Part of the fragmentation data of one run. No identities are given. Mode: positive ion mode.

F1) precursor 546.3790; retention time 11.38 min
- medium (10-50%): 90.9768, 123.0419, 174.0561, 201.0524, 219.1161, 225.8928, 239.1575, 256.8192, 259.1744, 302.1480, 358.3456, 381.4046, 382.3993, 391.2401, 407.2320, 410.7040, 430.2933, 442.3830, 455.3613, 475.2339, 505.2569, 529.3041, 535.4459, 541.3304
- strong (>50%): 139.1143, 223.1551, 355.1241, 365.2212

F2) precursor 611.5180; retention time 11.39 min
- weak (<10%): 70.0613, 141.0711, 143.8647, 210.1236, 268.0071, 309.2967, 334.2973, 334.3170, 351.3598, 352.2794, 357.3054, 357.3286, 387.3314, 402.2289, 404.1879, 463.9953, 570.2544, 593.3068, 593.5211, 593.5390
- medium (10-50%): 115.0849, 115.0927, 237.2255, 352.3003, 358.3158, 369.3126, 369.3265
- strong (>50%): 351.3005

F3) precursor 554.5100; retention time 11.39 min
- weak (<10%): 95.0923, 109.1033, 309.2837, 392.4220, 536.5179
- medium (10-50%): 391.4117
- strong (>50%): 390.4104

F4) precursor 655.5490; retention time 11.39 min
- weak (<10%): 114.0526, 233.1889, 265.1856, 383.3279, 445.1503, 482.2010, 539.4168, 571.1281, 600.2667
- medium (10-50%): 159.0889, 212.1259, 231.0822, 234.1896, 265.2547, 365.3011, 366.3273, 379.3259, 379.3405, 380.3198, 433.1760, 492.4471, 512.3445, 516.1254, 543.1707, 599.2615, 614.3548
- strong (>50%): 115.0877, 365.3229

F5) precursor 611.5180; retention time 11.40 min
- weak (<10%): 247.0987, 265.1947, 294.2809, 306.2949, 306.3113, 336.9884, 359.2306, 370.3174, 385.2530, 387.3331, 399.2776, 439.2500, 474.4052, 492.2958, 495.2552, 496.3400, 566.2129, 594.5331
- medium (10-50%): 115.0850, 115.0938, 237.2381, 351.3237, 352.3049, 370.3042, 593.5329, 611.5186
- strong (>50%): 351.3023, 369.3136

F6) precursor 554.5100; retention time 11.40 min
- weak (<10%): 273.1466, 392.4175, 542.6834, 554.5065
- medium (10-50%): 391.4147
- strong (>50%): 390.4096

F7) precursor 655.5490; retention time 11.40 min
- medium (10-50%): 116.0729, 116.0924, 141.0677, 144.0743, 290.1987, 327.2082, 366.3000, 366.3173, 366.3372, 369.1833, 379.3204, 379.3588, 383.3091, 383.3400, 453.1305, 511.2603, 525.7009, 537.5149, 543.3138, 603.3824, 633.2507, 637.5872, 638.2657, 638.5461
- strong (>50%): 115.0882, 365.3157, 397.3452, 599.2527

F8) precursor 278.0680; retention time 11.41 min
- weak (<10%): 207.1054, 235.1386
- medium (10-50%): 263.0769
- strong (>50%): 201.0463

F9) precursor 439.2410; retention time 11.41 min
- weak (<10%): 253.0741, 282.1483, 328.1470, 399.2258
- medium (10-50%): 281.1392
- strong (>50%): 327.1429

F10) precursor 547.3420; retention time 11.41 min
- medium (10-50%): 109.1017, 123.0771, 211.1410, 215.1264, 221.0526, 231.1409, 234.1527, 240.1786, 273.0920, 287.1212, 310.1162, 329.1193, 371.1410, 389.1869, 470.3426, 485.3781, 506.4994, 511.3156, 513.3030, 545.1655, 545.6100
- strong (>50%): 195.1100, 205.0422, 223.1401, 345.1671, 367.1274, 367.4323, 506.2809

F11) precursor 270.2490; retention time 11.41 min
- medium (10-50%): 69.0696, 95.0855, 129.0636, 130.1196, 142.0790, 143.0808, 185.1170, 192.0722, 201.1646, 221.1361, 227.0747, 229.1181, 242.1068, 242.1848, 253.0955, 254.1944, 255.1071
- strong (>50%): 81.0723, 107.0915, 109.1001, 119.0792, 126.0671, 159.1223, 205.1261, 208.1134, 215.1791, 230.1396, 242.0953

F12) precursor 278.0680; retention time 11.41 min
- medium (10-50%): 263.0790
- strong (>50%): 201.0470

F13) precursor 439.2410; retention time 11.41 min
- weak (<10%): 207.0622, 225.0749, 253.0671, 281.1480, 328.1459, 383.2080
- medium (10-50%): 281.1380
- strong (>50%): 327.1418

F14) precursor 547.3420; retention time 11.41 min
- medium (10-50%): 183.1827, 273.1642, 274.1823, 319.2330, 333.1430, 341.1762, 393.3311, 415.1346, 415.7691, 444.7464, 470.4369, 489.2767, 489.3450
- strong (>50%): 97.0647, 184.8851, 243.1060, 264.1400, 300.6963, 319.2202, 349.2040, 350.1704, 395.8230, 417.2606, 459.2919, 459.3882, 461.1667, 501.2801, 506.3169

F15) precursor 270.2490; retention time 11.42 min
- medium (10-50%): 102.0930, 117.1098, 129.0697, 131.0688, 145.0644, 159.1101, 159.1266, 174.0655, 180.0825, 184.8443, 187.1442, 188.1518, 214.2570, 215.1801, 226.0748
- strong (>50%): 95.0816, 107.0860, 116.1070, 159.1170, 172.1161, 177.1591, 185.1243, 186.1270, 198.1377, 200.0702, 213.1426, 255.1072, 255.1908

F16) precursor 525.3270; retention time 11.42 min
- medium (10-50%): 89.0693, 93.0690, 144.1058, 222.1881, 227.1268, 240.1614, 254.2496, 274.2726, 327.1811, 327.2175, 338.8706, 339.1900, 345.2545, 363.1501, 370.2723, 385.1272, 409.1986, 494.3281, 495.0500
- strong (>50%): 139.0852, 256.2607, 362.3926, 461.3253

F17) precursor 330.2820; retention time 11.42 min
- weak (<10%): 109.0969, 112.0849, 124.0924, 137.0392, 140.0706, 149.1400, 166.8670, 201.1687, 203.0960, 203.1452, 208.1142, 216.0941, 219.0749, 220.1423, 231.1196, 231.1786, 244.2201, 248.1973, 251.1508, 261.1523, 272.1698, 289.1552, 290.0257, 312.1945, 312.2607, 314.1868, 315.2914
- strong (>50%): 330.2778

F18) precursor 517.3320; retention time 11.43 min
- medium (10-50%): 149.1010, 157.0878, 168.1121, 172.0847, 228.1033, 235.0233, 248.0964, 268.2920, 268.3087, 271.0132, 307.0144, 313.2028, 339.1223, 346.1686, 349.1783, 353.3864, 372.1807, 378.2401, 417.7637, 431.1912, 431.2312, 433.2687, 461.2810, 477.3047, 478.2215
- strong (>50%): 352.3934, 353.3995, 461.3242

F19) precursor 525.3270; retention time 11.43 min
- medium (10-50%): 120.0757, 125.0918, 147.1214, 177.1153, 210.0880, 243.1465, 321.2500, 340.3660, 358.3270, 371.1135, 399.2192, 399.2674, 424.2114, 426.7096, 448.3840, 466.8287, 469.2705, 480.9818, 497.2141, 507.2038, 509.6630, 515.6223
- strong (>50%): 271.2314, 297.2697, 315.1758, 399.1957, 443.3252, 507.5023

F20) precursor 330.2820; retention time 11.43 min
- weak (<10%): 133.0988, 147.0276, 155.0449, 159.1089, 162.0594, 163.1483, 165.1685, 172.0890, 173.1268, 175.0615, 183.1157, 187.1514, 189.0719, 190.0879, 208.1096, 218.0291, 219.0349, 229.0498, 232.2020, 235.0682, 235.0928, 244.1233, 246.2211, 247.2378, 273.2368, 300.2852, 314.2597
- strong (>50%): 330.2802

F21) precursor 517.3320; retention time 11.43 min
- weak (<10%): 105.0686, 163.1116, 166.1226, 182.1551, 192.9622, 221.0842, 275.1230, 310.7289, 317.1737, 320.1249, 380.0733, 387.2419, 405.0100, 405.2043, 418.2501, 424.3491, 429.3387, 434.9486, 445.3336
- medium (10-50%): 192.1088, 246.9732, 272.2238, 352.3940, 353.3997, 436.0933, 456.3351, 500.4391
- strong (>50%): 517.3321

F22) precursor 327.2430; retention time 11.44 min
- medium (10-50%): 81.0735, 83.0838, 89.0613, 93.0705, 95.0810, 119.0601, 147.0816, 156.0951, 157.1040, 158.1051, 161.0461, 163.1465, 189.1294, 214.1600, 217.1776, 221.1303, 244.1208, 253.1970, 255.1236, 255.2052, 310.2545
- strong (>50%): 95.0871, 109.1056, 123.1198, 133.0643, 148.1104, 151.1512, 187.0627

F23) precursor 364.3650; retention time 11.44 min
- weak (<10%): 263.1285, 263.1685
- medium (10-50%): 283.3191
- strong (>50%): 282.3169

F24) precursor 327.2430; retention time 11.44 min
- medium (10-50%): 58.9968, 71.0879, 81.0704, 83.0811, 83.0886, 92.0610, 95.0884, 109.0970, 109.1039, 111.1180, 121.1059, 133.0675, 137.1273, 147.0884, 149.1435, 151.1478, 157.0789, 203.1311, 213.1650, 225.1494, 238.1712, 245.0976, 253.1180, 310.1828
- strong (>50%): 97.1077, 123.1176, 137.1361, 243.2129

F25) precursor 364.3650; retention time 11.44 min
- weak (<10%): 83.0860, 111.1129, 183.1248, 205.1065, 222.0995, 252.0979, 283.3281, 320.3114, 333.1702
- medium (10-50%): 282.3296, 283.3152
- strong (>50%): 282.3159

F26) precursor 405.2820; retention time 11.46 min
- weak (<10%): 173.1448, 205.0775, 240.1762, 258.1966, 263.1714, 265.1389, 358.3006, 359.3175, 364.1725, 365.2043, 365.2969
- medium (10-50%): 251.1794, 263.1831
- strong (>50%): 250.1779

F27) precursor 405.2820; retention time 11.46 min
- weak (<10%): 251.1842, 264.1843, 277.2055, 365.1952, 405.2789
- medium (10-50%): 171.1492, 263.1770, 358.3102
- strong (>50%): 250.1792

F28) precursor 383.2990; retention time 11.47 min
- medium (10-50%): 67.0546, 69.0693, 79.0519, 81.0746, 84.0462, 95.0820, 95.0869, 109.1034, 112.0744, 120.0902, 121.1104, 125.0443, 126.0933, 133.1032, 137.1035, 141.1287, 147.1165, 149.1384, 151.1543, 155.0870, 157.1273, 175.1563, 210.1900, 217.1252, 236.2003, 343.1420
- strong (>50%): 156.1371, 156.1457

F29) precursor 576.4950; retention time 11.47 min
- weak (<10%): 93.0733, 131.0815, 192.1769, 231.1962, 413.4146, 460.2744, 559.4842, 559.5059
- medium (10-50%): 121.1014, 131.0886, 413.3995
- strong (>50%): 149.0971, 412.3966

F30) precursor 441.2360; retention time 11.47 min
- medium (10-50%): 101.0569, 124.0767, 131.1075, 147.0483, 157.1037, 171.1047, 203.1871, 245.0982, 260.1113, 293.2483, 328.1435, 329.1399, 333.1274, 383.2592, 393.3089, 396.0771, 400.1765, 400.1917, 424.3710
- strong (>50%): 163.0797, 243.1090, 315.1518, 357.1577, 400.2354, 400.2885, 401.1971, 401.2605, 401.2989

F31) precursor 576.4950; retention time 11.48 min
- weak (<10%): 93.0738, 121.1145, 123.1190, 137.1429, 150.0974, 150.1029, 174.0388, 175.1490, 193.1769, 201.1280, 321.2047, 323.2512, 411.2893, 412.4178, 425.2912, 426.2817, 449.2819, 517.3736, 559.4932
- medium (10-50%): 121.1021, 131.0858, 192.1747, 413.3896, 413.4064
- strong (>50%): 149.0969, 412.3941

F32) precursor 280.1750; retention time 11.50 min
- weak (<10%): 107.0840, 225.1502
- medium (10-50%): 85.0328, 168.0824, 181.0966, 182.0972, 182.1130, 194.0961, 195.0997, 197.1161, 198.0910, 202.0630, 208.1177, 210.1197, 211.1711, 222.1303, 223.1354, 224.1456, 236.1392, 237.1487, 238.1486, 251.1732
- strong (>50%): 195.1077, 196.1111, 201.0468, 202.0495, 209.1206, 210.1334

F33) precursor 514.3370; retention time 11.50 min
- weak (<10%): 81.0322, 105.0745, 117.0945, 120.0397, 147.0425, 193.0889, 199.1059, 264.9141, 264.9688, 301.0581, 330.1182, 333.6669, 350.3313, 389.2667, 433.3637, 433.4457, 438.2353, 453.3903, 467.3533, 471.4506, 473.3754, 497.3246, 497.4167, 505.3387, 514.3406
- medium (10-50%): 351.3948, 447.2301
- strong (>50%): 350.3789

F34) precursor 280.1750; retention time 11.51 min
- weak (<10%): 83.0518, 85.0356, 155.0834, 174.0532, 183.0987, 222.1240, 265.1895
- medium (10-50%): 85.0301, 129.0741, 181.0921, 182.1003, 195.1025, 201.0432, 201.0528, 202.0397, 208.1130, 209.1197, 209.1269, 210.1250, 211.1382, 222.1324, 223.1380, 224.1420, 237.1585, 238.1644, 251.1598
- strong (>50%): 196.1160, 202.0520

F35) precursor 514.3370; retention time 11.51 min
- weak (<10%): 81.0303, 109.0745, 117.0935, 123.9364, 175.1334, 178.1580, 215.1162, 217.1648, 262.1914, 299.2619, 304.1788, 313.1950, 319.2110, 350.4089, 351.3744, 356.0624, 374.1334, 389.2632, 457.3221, 464.3292, 471.3941, 483.2581, 487.3135, 496.2909, 497.3974
- medium (10-50%): 351.3842, 391.2666
- strong (>50%): 350.3795

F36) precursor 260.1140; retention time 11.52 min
- weak (<10%): 205.1039, 230.1019, 246.1366, 258.1296, 260.1103
- medium (10-50%): 244.1142, 246.1237
- strong (>50%): 245.1209

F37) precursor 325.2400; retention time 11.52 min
- weak (<10%): 65.0369, 91.0215, 97.0699, 102.0915, 102.0966, 105.0811, 109.0985, 116.1065, 135.1213, 158.1572, 160.0794, 177.1649, 185.1233, 187.1165, 195.1226, 204.1771, 212.1532, 219.2103, 221.1530, 229.1910, 243.0212, 251.1779, 285.1826, 285.2969, 307.1874, 308.1614
- medium (10-50%): 308.2445
- strong (>50%): 284.2952

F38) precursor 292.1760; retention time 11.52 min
- medium (10-50%): 79.0541, 132.0428, 139.0136, 153.0646, 157.0878, 194.0992, 196.1261, 207.1065, 208.1037, 215.0299, 223.1313, 223.1426, 236.1345, 236.1467, 236.1572, 237.1524, 248.1350, 250.1297, 250.1542, 250.1646, 256.9813, 263.1651, 276.1762
- strong (>50%): 208.1233, 221.1200, 222.1268, 235.1398, 249.1479

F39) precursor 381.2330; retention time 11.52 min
- weak (<10%): 97.1068, 134.1043, 228.9261, 234.1427
- medium (10-50%): 124.1236, 145.1042, 153.0884, 167.1292, 177.1512, 179.1495, 209.0481, 210.1429, 213.1633, 219.2030, 220.1006, 225.0755, 250.2690, 252.1363, 283.0265, 320.1633, 321.3205, 335.1435, 340.2679, 341.2009, 341.3547, 350.1566, 365.2301
- strong (>50%): 381.2344

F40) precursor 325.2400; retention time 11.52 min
- weak (<10%): 69.0695, 71.0933, 81.0729, 91.0565, 105.0320, 113.0468, 119.0552, 128.0687, 163.1547, 175.1586, 177.1613, 191.0877, 213.1536, 216.1433, 263.1720, 266.1652, 282.1308, 285.1064, 285.2177, 285.2354, 285.2802, 308.2524
- medium (10-50%): 135.1142, 136.1303, 149.1350, 284.2798, 308.2379
- strong (>50%): 284.2969

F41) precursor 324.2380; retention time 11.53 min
- weak (<10%): 86.0644, 102.0965, 107.0848, 121.0613, 121.1052, 133.0697, 163.1497, 169.0606, 184.0713, 189.1263, 205.2039, 219.2104, 225.0678, 229.0727, 239.0798, 239.0950, 253.1803, 255.1984, 280.2133, 283.2635, 284.2542, 304.6839, 318.9859
- medium (10-50%): 269.2149, 284.3092, 306.2219, 324.2347
- strong (>50%): 284.2953

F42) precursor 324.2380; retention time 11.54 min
- weak (<10%): 78.9846, 95.0886, 111.1178, 116.1121, 121.1075, 130.1267, 147.1190, 149.0996, 152.9874, 158.1007, 161.0975, 184.1119, 196.1059, 198.1320, 213.1559, 215.8913, 241.1017, 265.1071, 275.2467, 283.0889, 283.2693, 307.2286, 307.2574, 310.0990
- medium (10-50%): 186.1329, 306.2190, 306.2382
- strong (>50%): 284.2912

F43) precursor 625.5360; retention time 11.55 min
- weak (<10%): 357.3153, 366.2978, 384.3297, 401.3337, 401.3513
- medium (10-50%): 115.0882, 347.3073, 366.3150, 607.5427
- strong (>50%): 365.3175, 383.3265

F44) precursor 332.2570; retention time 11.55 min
- medium (10-50%): 93.0713, 105.0673, 115.0548, 124.0801, 143.0832, 147.1143, 149.0440, 162.0592, 175.0576, 176.0602, 176.1475, 191.0919, 203.0408, 205.2057, 228.0585, 232.1118, 233.1190, 237.1707, 240.2695, 241.2757, 249.1927, 262.1601, 262.2246, 276.2270, 291.1679, 291.1910, 292.2124
- strong (>50%): 189.0755

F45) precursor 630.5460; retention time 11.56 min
- medium (10-50%): 467.4433
- strong (>50%): 466.4393

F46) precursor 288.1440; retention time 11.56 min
- weak (<10%): 132.0535, 149.0941, 156.0833, 178.1246, 190.0698, 206.1333, 219.1387, 229.1094, 230.1090, 232.1985, 243.1517, 245.1167, 246.1171, 259.0523, 274.1274, 286.1678
- medium (10-50%): 95.0930, 148.0938, 244.1128, 245.1317, 258.1350, 259.1470, 260.1457, 272.1405, 273.1384, 274.1647
- strong (>50%): 259.1304, 273.1572

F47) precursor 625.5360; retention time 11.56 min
- weak (<10%): 347.2967, 347.3130, 357.3096, 366.2953, 401.3376, 608.5455
- medium (10-50%): 115.0858, 115.0918, 366.3165, 384.3334, 607.5404
- strong (>50%): 365.3174, 383.3277

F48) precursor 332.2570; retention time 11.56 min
- medium (10-50%): 95.0820, 95.0875, 149.0994, 152.1115, 159.1248, 163.0593, 163.1138, 184.0961, 190.1773, 192.1408, 204.1845, 245.0783, 245.1362, 245.1764, 274.2659, 301.2069, 316.2324
- strong (>50%): 124.1162, 130.1647, 145.1043, 147.0839, 177.0704, 189.0735, 203.0716, 203.0962, 209.1028, 276.2248, 292.2021

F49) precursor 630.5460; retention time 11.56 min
- medium (10-50%): 467.4439
- strong (>50%): 466.4398

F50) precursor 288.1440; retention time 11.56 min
- weak (<10%): 79.0563, 95.0836, 96.0553, 108.0891, 131.0867, 147.0894, 156.0782, 157.1002, 193.1171, 207.1583, 219.0709, 233.1314, 242.1080, 257.0940, 272.2365, 286.1262
- medium (10-50%): 155.0244, 214.1613, 244.1107, 245.1210, 246.1332, 258.1270, 259.1609, 260.1385, 273.1148, 274.1641
- strong (>50%): 259.1365, 273.1519

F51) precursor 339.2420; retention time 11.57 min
- medium (10-50%): 69.0721, 81.0708, 93.0678, 123.1190, 161.0415, 163.1470, 188.1096, 189.0651, 191.1781, 198.1426, 216.1333, 216.1495, 219.2114, 240.2308, 279.1922, 279.2087, 284.1176, 307.1617, 310.2216, 322.2608, 324.1840
- strong (>50%): 95.0837, 109.1035, 123.1129, 163.1551, 284.1062, 322.1830, 339.2466

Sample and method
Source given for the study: cover crops
Study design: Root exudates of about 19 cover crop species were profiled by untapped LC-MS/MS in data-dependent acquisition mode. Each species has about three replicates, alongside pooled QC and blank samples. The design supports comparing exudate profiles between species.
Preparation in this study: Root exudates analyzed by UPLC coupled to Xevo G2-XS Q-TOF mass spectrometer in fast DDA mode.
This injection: material: root exudate
Project: CoverCrop RootExudates LCMS/MS DDA
Tags: cover crops
Accession: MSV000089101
